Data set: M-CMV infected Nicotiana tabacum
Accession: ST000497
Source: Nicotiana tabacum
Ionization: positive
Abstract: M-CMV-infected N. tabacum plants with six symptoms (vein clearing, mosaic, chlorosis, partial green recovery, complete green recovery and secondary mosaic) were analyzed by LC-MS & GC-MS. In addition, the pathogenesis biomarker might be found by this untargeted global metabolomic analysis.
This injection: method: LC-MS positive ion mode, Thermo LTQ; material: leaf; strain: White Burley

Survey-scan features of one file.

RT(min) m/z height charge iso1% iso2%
6.21 536.1 1.2e4 1 55 -
6.21 832.5 1.2e4 - - -
6.21 936.8 1.1e4 - - -
6.21 272.2 1.1e4 - - -
6.22 925.7 4.2e4 - - -
6.22 409.3 3.3e4 - - -
6.22 961.9 1.9e4 - - -
6.22 955.9 1.6e4 - - -
6.22 628.7 1.4e4 - - -
6.22 626.6 1.3e4 - - -
6.22 866.5 1.3e4 - - -
6.23 799.6 6.1e4 - - -
6.23 911.7 2.0e4 - - -
6.23 929.5 1.6e4 - - -
6.23 999.5 1.5e4 - - -
6.23 585.7 1.3e4 - - -
6.23 923.9 1.2e4 - - -
6.23 995.5 1.1e4 1 78 -
6.23 814.9 1.0e4 - - -
6.23 462.3 1.0e4 - - -
6.24 594.2 4.2e4 1 34 12
6.24 626.0 1.7e4 - - -
6.24 892.7 1.4e4 1 71 -
6.24 599.7 1.3e4 - - -
6.24 647.9 1.2e4 - - -
6.24 952.9 1.0e4 - - -
6.24 957.7 1.0e4 - - -
6.24 906.7 2.7e4 1 79 -
6.24 845.5 2.3e4 1 71 -
6.24 953.8 1.9e4 - - -
6.24 850.8 1.2e4 - - -
6.24 960.2 1.1e4 - - -
6.24 917.0 1.1e4 - - -
6.24 600.5 1.0e4 - - -
6.24 740.5 9.9e3 - - -
6.25 840.5 3.0e4 - - -
6.25 864.4 2.5e4 - - -
6.25 802.7 1.8e4 - - -
6.25 838.6 1.2e4 - - -
6.25 891.6 1.2e4 - - -
6.25 861.4 1.1e4 - - -
6.26 784.6 2.0e4 - - -
6.26 741.7 2.0e4 - - -
6.27 641.7 3.2e4 - - -
6.27 980.1 3.1e4 - - -
6.27 905.7 2.6e4 - - -
6.27 896.7 2.5e4 - - -
6.27 862.6 1.6e4 - - -
6.27 919.6 1.6e4 - - -
6.27 419.3 1.5e4 - - -
6.27 820.7 1.4e4 - - -
6.27 922.6 1.4e4 - - -
6.27 627.9 1.3e4 - - -
6.27 899.8 1.3e4 - - -
6.27 924.9 1.2e4 - - -
6.27 849.8 1.2e4 - - -
6.27 898.7 1.2e4 - - -
6.27 332.4 1.1e4 - - -
6.27 760.3 1.1e4 - - -
6.27 744.5 1.1e4 - - -
6.27 885.7 5.1e4 1 69 -
6.27 881.7 3.6e4 - - -
6.27 974.7 2.4e4 1 52 -
6.27 637.6 2.1e4 - - -
6.27 937.7 1.8e4 - - -
6.27 698.2 1.8e4 - - -
6.27 841.6 1.6e4 - - -
6.27 884.7 1.4e4 - - -
6.27 734.8 1.3e4 1 48 -
6.27 790.5 1.2e4 - - -
6.27 921.7 1.2e4 - - -
6.27 870.5 1.2e4 - - -
6.27 633.6 1.2e4 - - -
6.27 954.9 1.1e4 - - -
6.27 833.8 1.1e4 - - -
6.27 918.5 1.1e4 - - -
6.27 911.4 1.0e4 - - -
6.27 445.5 1.0e4 - - -
6.28 834.5 4.9e4 1 47 -
6.28 638.5 4.8e4 - - -
6.28 141.1 3.2e4 - - -
6.28 933.6 1.2e4 1 92 -
6.28 394.6 1.2e4 - - -
6.29 785.5 1.0e4 - - -
6.30 850.1 1.0e4 - - -
6.30 879.8 3.4e4 - - -
6.30 105.0 2.6e4 - - -
6.30 883.3 2.5e4 - - -
6.30 865.2 2.2e4 1 49 -
6.30 86.2 1.5e4 - - -
6.30 601.2 1.4e4 1 31 -
6.30 375.6 1.3e4 - - -
6.32 204.1 4.9e4 - - -
6.32 187.0 3.6e4 - - -
6.32 200.9 3.4e4 - - -
6.33 93.0 4.9e4 - - -
6.34 139.0 3.1e4 - - -
6.34 200.0 2.6e4 - - -
6.35 324.0 1.1e4 - - -
6.36 287.0 1.9e4 - - -
6.37 202.0 2.6e4 - - -
6.37 305.2 1.9e4 - - -
6.37 324.3 1.1e4 - - -
6.38 196.9 4.3e4 - - -
6.38 203.1 3.7e4 - - -
6.38 105.9 2.6e4 - - -
6.38 298.0 1.1e4 - - -
6.39 295.0 3.0e4 - - -
6.39 90.1 2.4e4 - - -
6.39 206.1 1.5e4 - - -
6.39 218.1 1.2e4 - - -
6.39 295.9 1.5e4 - - -
6.40 310.1 1.2e4 - - -
6.40 294.1 9.8e3 - - -
6.41 125.1 1.9e4 - - -
6.41 211.0 1.2e4 - - -
6.41 303.3 1.2e4 - - -
6.42 165.0 2.3e4 - - -
6.42 232.1 1.1e4 - - -
6.42 80.2 1.1e4 - - -
6.42 440.9 9.8e3 - - -
6.42 194.1 2.3e4 - - -
6.44 195.2 6.1e4 - - -
6.45 94.1 1.2e4 - - -
6.45 189.1 1.2e4 - - -
6.45 188.1 1.7e4 - - -
6.46 186.1 4.6e4 - - -
6.46 286.3 1.4e4 - - -
6.47 213.0 1.8e4 - - -
6.51 162.1 2.1e4 - - -
6.51 184.1 3.3e4 - - -
6.53 193.1 1.2e4 - - -
6.56 303.4 1.2e4 - - -
6.57 209.3 1.8e4 - - -
6.61 286.6 2.1e4 - - -
6.62 95.6 3.4e4 - - -
6.62 371.1 1.4e4 - - -
6.77 209.9 3.0e4 - - -
7.02 303.5 1.1e4 - - -
7.10 162.1 1.4e4 - - -
